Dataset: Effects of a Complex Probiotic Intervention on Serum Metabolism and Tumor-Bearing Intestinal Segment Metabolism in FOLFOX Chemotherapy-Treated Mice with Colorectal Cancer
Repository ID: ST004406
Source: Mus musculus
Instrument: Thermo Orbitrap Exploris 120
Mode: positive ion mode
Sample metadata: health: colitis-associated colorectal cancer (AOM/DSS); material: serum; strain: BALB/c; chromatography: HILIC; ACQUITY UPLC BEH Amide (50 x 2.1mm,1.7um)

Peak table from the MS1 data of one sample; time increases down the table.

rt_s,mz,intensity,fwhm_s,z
202,1014.448,1.9e6,2,-
202,1177.954,1.8e6,3,-
202,862.422,1.7e6,3,-
202,1160.912,1.6e6,3,-
202,1107.930,1.5e6,3,-
202,952.941,1.5e6,3,-
202,868.961,1.4e6,3,-
202,824.970,1.3e6,7,-
202,906.973,1.1e6,6,-
202,1026.428,9.9e5,3,-
202,80.771,9.8e5,5,-
202,89.883,8.0e5,6,-
202,435.979,4.6e5,5,-
203,791.898,3.2e6,3,1
203,144.985,2.9e6,9,-
203,727.438,2.8e6,3,2
203,873.901,2.7e6,3,1
203,768.439,2.5e6,4,2
203,955.905,2.5e6,3,-
203,686.436,2.4e6,3,2
203,510.450,2.4e6,3,-
203,1078.909,2.3e6,3,-
203,885.882,2.2e6,3,-
203,739.419,2.1e6,3,2
203,645.435,2.1e6,3,-
203,844.881,2.0e6,3,-
203,821.421,2.0e6,3,-
203,803.879,2.0e6,3,-
203,780.420,1.8e6,3,-
203,1037.908,1.8e6,2,-
203,698.416,1.8e6,3,-
203,766.928,1.7e6,3,-
203,974.923,1.7e6,4,-
203,604.433,1.6e6,3,-
203,792.400,1.5e6,3,2
203,563.431,1.5e6,3,-
203,892.917,1.3e6,3,-
203,833.402,1.3e6,2,2
203,481.429,1.3e6,3,-
203,522.430,1.2e6,3,-
203,706.931,1.2e6,4,-
203,956.407,1.1e6,3,-
203,870.939,1.1e6,5,-
203,71.660,1.1e6,4,-
203,751.398,1.0e6,3,2
203,616.414,1.0e6,3,-
203,669.396,9.6e5,3,2
203,788.934,9.1e5,3,-
203,469.448,8.7e5,4,-
203,575.413,8.6e5,3,-
203,262.982,6.0e5,9,-
203,492.907,3.1e6,4,-
203,709.895,3.1e6,3,-
203,627.892,3.0e6,3,1
203,646.912,2.9e6,4,-
203,684.925,2.7e6,4,-
203,462.031,2.5e6,2,-
203,545.890,2.2e6,3,-
203,451.906,2.0e6,3,-
203,774.858,1.8e6,3,-
203,938.864,1.8e6,3,-
203,680.875,1.8e6,3,-
203,856.861,1.8e6,3,-
203,721.877,1.8e6,3,-
203,815.859,1.6e6,3,1
203,598.872,1.6e6,3,-
203,557.870,1.6e6,3,-
203,380.028,1.4e6,2,-
203,733.856,1.4e6,3,-
203,564.909,1.3e6,4,-
203,256.014,1.3e6,3,-
203,812.896,1.2e6,3,-
203,786.839,1.2e6,3,-
203,376.942,1.1e6,5,-
203,976.902,1.1e6,3,-
203,834.878,1.1e6,3,-
203,624.929,9.7e5,4,-
203,894.900,9.7e5,3,-
203,518.966,8.2e5,4,-
203,710.397,7.7e5,3,-
203,459.922,7.6e5,3,-
203,916.880,7.5e5,3,-
203,880.824,7.4e5,3,-
203,872.920,6.3e5,3,-
203,918.862,5.2e5,3,-
203,98.057,4.9e5,3,-
204,321.986,2.4e6,3,-
204,610.852,2.2e6,4,-
204,692.856,1.9e6,4,-
204,210.956,1.8e6,5,-
204,216.022,1.6e6,3,-
204,651.853,1.5e6,3,-
204,403.988,1.5e6,3,-
204,730.893,1.4e6,3,-
204,569.851,1.2e6,2,-
204,104.998,1.2e6,9,-
204,463.886,1.2e6,4,-
204,516.869,1.2e6,3,-
204,663.835,1.1e6,3,-
204,648.891,1.1e6,5,-
204,652.846,8.9e5,3,-
204,752.875,7.9e5,3,-
204,708.883,7.4e5,3,-
204,790.885,7.2e5,3,-
204,664.824,7.1e5,3,-
204,542.927,6.8e5,4,-
204,734.849,6.7e5,3,-
204,622.833,6.1e5,2,-
204,745.838,5.9e5,3,-
204,460.925,5.9e5,4,-
204,814.879,5.4e5,3,-
204,427.950,5.4e5,3,-
204,345.947,5.3e5,5,-
204,546.883,4.5e5,4,-
204,442.881,4.4e5,3,-
205,364.008,1.8e6,2,-
205,90.055,1.4e6,4,-
205,626.884,1.4e6,4,-
205,216.033,1.3e6,2,-
205,321.997,1.0e6,3,-
205,387.969,9.3e5,3,-
205,487.848,9.1e5,3,-
205,282.005,9.0e5,2,-
205,670.873,8.2e5,4,-
205,623.824,7.0e5,2,-
205,605.793,6.4e5,3,-
205,566.889,5.7e5,3,-
205,482.906,5.7e5,4,-
205,884.788,5.6e5,5,-
205,732.878,5.1e5,3,-
205,612.832,4.7e5,4,-
205,687.798,4.6e5,3,-
205,672.852,4.0e5,3,-
205,754.855,3.7e5,3,-
205,930.725,3.3e5,3,-
205,528.849,2.1e6,5,-
205,544.881,1.8e6,5,-
205,400.903,1.1e6,5,-
205,541.819,8.8e5,3,-
205,954.686,7.9e5,3,-
205,634.815,7.9e5,5,-
205,588.871,7.6e5,4,-
205,932.704,5.4e5,4,-
205,506.868,5.4e5,5,-
205,908.742,4.6e5,3,-
205,740.780,4.0e5,3,-
205,667.793,4.0e5,3,-
205,824.762,3.8e5,3,-
205,650.873,3.7e5,3,-
205,650.842,3.2e5,4,-
205,462.903,3.1e5,3,-
206,462.878,2.1e6,5,-
206,265.112,1.4e6,6,-
206,552.811,1.3e6,5,-
206,530.829,1.1e6,5,-
206,614.811,1.1e6,5,-
206,120.102,7.9e5,14,-
206,568.842,7.0e5,5,-
206,102.091,6.0e5,5,-
206,658.775,5.4e5,5,-
206,804.758,5.1e5,5,-
206,720.775,5.1e5,5,-
206,718.798,4.8e5,4,-
206,484.885,4.8e5,4,-
206,802.779,4.6e5,3,-
206,590.850,4.6e5,5,-
206,144.927,4.1e5,12,-
206,826.739,3.6e5,4,-
206,674.835,3.4e5,4,-
206,910.723,2.8e5,4,-
206,791.793,2.8e5,3,-
206,729.793,2.8e5,2,-
206,208.938,2.6e5,4,-
206,630.868,2.5e5,3,-
206,645.810,2.4e5,3,-
206,764.739,2.4e5,4,-
206,122.071,2.3e5,3,-
206,180.978,2.3e5,12,-
206,866.759,2.2e5,3,-
206,793.767,2.1e5,3,-
206,229.962,1.6e5,3,-
206,519.838,1.5e5,4,-
207,424.865,1.5e6,5,-
207,570.846,1.2e6,5,1
207,592.829,1.1e6,5,1
207,676.811,1.1e6,5,1
207,318.900,1.1e6,5,-
207,698.796,9.4e5,5,1
207,402.883,9.2e5,5,-
207,486.865,8.6e5,5,-
207,126.103,7.3e5,11,-
207,636.793,6.9e5,5,1
207,738.812,6.3e5,4,-
207,760.793,5.7e5,4,1
207,716.829,4.8e5,3,1
207,464.883,3.4e5,3,-
207,696.816,3.4e5,4,-
207,252.928,3.4e5,5,-
207,844.775,3.3e5,4,-
207,1012.740,3.3e5,3,-
207,875.775,3.1e5,3,-
207,950.741,3.0e5,4,-
207,833.785,2.7e5,4,-
207,296.918,2.7e5,4,-
207,568.868,2.5e5,4,-
207,736.831,1.9e5,5,-
207,302.974,1.8e5,5,-
207,897.758,1.7e5,2,-
207,250.892,1.6e5,12,-
207,981.741,1.5e5,3,-
207,253.924,1.4e5,14,-
207,198.148,1.3e5,4,-
207,486.839,1.4e6,5,-
207,508.847,1.1e6,5,-
207,654.829,9.5e5,5,1
207,176.128,8.0e5,4,-
207,163.110,7.5e5,3,-
207,782.775,7.4e5,5,-
207,822.792,7.1e5,5,1
207,906.773,7.0e5,5,1
207,632.848,5.7e5,5,-
207,990.759,4.8e5,3,1
207,928.754,4.7e5,6,-
207,125.021,4.6e5,3,-
207,319.895,4.5e5,9,-
207,1052.760,4.3e5,3,1
207,800.811,4.0e5,3,-
207,968.777,3.8e5,3,1
207,266.097,3.4e5,3,-
207,358.893,3.4e5,5,-
207,548.865,3.3e5,4,-
207,864.786,3.3e5,3,-
207,592.803,3.3e5,5,-
207,425.859,3.0e5,7,-
207,1158.724,2.8e5,3,1
207,959.759,2.8e5,3,-
207,1136.743,2.6e5,3,1
207,1001.750,2.5e5,3,-
207,853.794,2.3e5,3,-
207,526.884,2.2e5,3,-
207,290.884,2.1e5,9,-
207,1096.723,2.1e5,3,-
207,948.767,2.0e5,5,-
207,917.767,2.0e5,3,2
207,742.757,1.9e5,4,-
207,769.812,1.8e5,3,-
207,811.803,1.8e5,3,-
207,937.777,1.7e5,3,-
207,1127.722,1.7e5,2,-
207,441.891,1.7e5,5,-
207,1056.705,1.6e5,4,-
207,1043.740,1.5e5,3,-
207,979.770,1.5e5,3,-
207,842.801,1.4e5,3,-
207,305.157,1.4e5,3,-
207,907.275,1.4e5,3,2
207,261.131,1.3e5,5,-
207,966.798,1.2e5,3,-
207,1085.732,1.2e5,3,-
207,398.887,1.1e5,3,-
207,1180.705,1.1e5,3,-
207,1116.730,1.0e5,3,-
207,1169.713,1.0e5,3,-
207,820.815,1.0e5,3,-
207,448.851,8.1e4,3,-
208,103.039,7.6e5,3,-
208,118.061,6.0e5,6,-
208,359.888,4.2e5,8,-
208,1074.742,3.3e5,3,-
208,85.028,2.1e5,3,-
208,465.852,1.9e5,6,-
208,1034.722,1.8e5,5,-
208,531.825,1.8e5,5,-
208,1050.781,1.4e5,3,-
208,885.791,1.4e5,4,-
208,356.856,1.4e5,12,-
208,1054.730,1.3e5,3,-
208,507.863,1.1e5,5,-
208,160.133,1.0e5,6,-
208,450.949,9.0e4,3,-
209,203.139,2.6e5,3,-
209,332.895,1.0e5,5,-
209,290.269,8.2e4,17,-
209,686.202,6.7e4,14,-
209,685.204,9.3e4,17,-
209,658.511,6.2e4,16,-
210,198.124,1.2e5,16,-
210,275.277,8.8e4,17,-
210,204.134,8.3e4,11,-
210,206.117,6.3e4,3,-
211,116.082,2.6e6,7,1
211,144.102,2.2e6,4,1
211,288.075,1.9e6,2,-
211,310.057,1.2e6,3,-
211,76.076,1.1e6,17,1
211,99.055,1.0e6,8,-
211,332.039,8.1e5,3,-
211,270.064,5.0e5,3,-
211,85.132,2.7e5,15,-
211,204.123,2.2e5,16,-
211,330.191,1.8e5,2,-
211,255.098,1.6e5,12,-
211,246.134,1.5e5,16,-
211,126.022,1.4e5,3,-
211,125.082,1.1e5,16,-
211,123.055,1.1e5,13,-
211,130.097,8.6e5,15,1
211,143.082,2.2e5,11,-
211,203.053,1.2e5,9,-
211,344.207,9.8e4,3,-
211,273.181,8.7e4,2,-
212,129.066,2.8e6,4,1
212,83.060,1.1e6,5,1
212,175.108,3.1e5,10,-
212,71.060,2.1e5,7,-
212,75.055,1.8e5,9,-
212,261.144,1.4e5,5,-
212,197.090,1.3e5,7,-
212,158.154,7.5e4,15,-
212,199.119,6.9e4,6,-
212,157.097,6.7e4,5,-
213,173.071,1.7e5,18,-
213,127.098,1.4e5,14,-
213,190.097,1.3e5,16,-
213,160.097,1.3e5,15,-
213,99.092,1.1e5,15,-
213,143.118,9.3e4,5,-
213,124.087,7.6e4,8,-
213,158.165,6.5e4,16,-
213,200.023,6.3e4,15,-
214,367.144,3.4e5,3,-
214,111.055,3.4e5,15,-
214,156.102,3.3e5,3,-
214,278.076,3.1e5,9,-
214,132.066,2.7e5,16,-
214,143.093,2.1e5,13,-
214,173.103,1.3e5,14,-
214,85.076,1.3e5,16,-
214,316.188,7.1e4,14,-
215,256.094,1.1e6,8,1
215,281.150,8.7e5,3,1
215,190.144,2.8e5,5,-
215,406.132,1.9e5,2,-
215,197.103,1.8e5,4,-
215,429.211,1.3e5,14,1
215,231.145,1.2e5,3,-
215,180.102,9.8e4,5,-
215,250.178,1.9e5,15,-
215,158.013,1.6e5,88,-
215,98.071,1.2e5,15,-
215,149.041,1.0e5,3,-
215,194.102,9.6e4,4,-
215,89.071,7.8e4,14,-
215,114.077,7.8e4,14,-
215,200.103,6.7e4,3,-
216,217.130,3.1e6,4,1
216,160.108,1.2e6,3,-
216,117.066,1.1e6,6,-
216,279.051,6.9e5,3,-
216,122.076,6.1e5,6,-
216,140.002,4.3e5,103,-
216,88.022,3.6e5,4,-
216,204.003,3.2e5,2,-
216,120.011,2.7e5,4,-
216,224.068,2.4e5,3,-
216,121.079,2.3e5,6,-
216,114.055,2.2e5,13,-
216,74.006,1.9e5,4,-
216,102.066,1.5e5,13,-
216,351.182,1.4e5,13,-
216,215.139,1.4e5,3,-
216,192.102,1.2e5,3,-
216,103.050,1.2e5,12,-
216,185.999,1.2e5,4,-
216,197.140,1.1e5,16,-
216,266.173,1.1e5,13,-
216,81.045,1.0e5,15,-
216,102.001,8.7e4,3,-
216,164.029,8.1e4,14,-
216,198.113,7.9e4,6,-
217,170.025,2.8e5,4,-
217,95.060,2.6e5,9,-
218,93.082,2.9e6,4,-
218,92.098,2.4e6,4,-
218,112.087,2.0e6,9,1
218,104.071,1.7e6,3,1
218,87.044,5.5e5,3,-
218,86.060,4.8e5,3,-
218,330.191,3.9e5,2,-
218,188.082,2.0e5,15,-
218,109.102,1.7e5,2,-
218,202.071,8.2e4,7,-
219,659.337,1.0e6,2,-
219,203.114,6.9e5,5,-
219,216.134,2.3e5,5,-
219,73.059,1.4e5,3,-
219,209.128,9.0e4,3,-
219,202.180,7.2e4,16,-
219,241.155,2.1e6,3,1
219,174.087,9.1e5,8,1
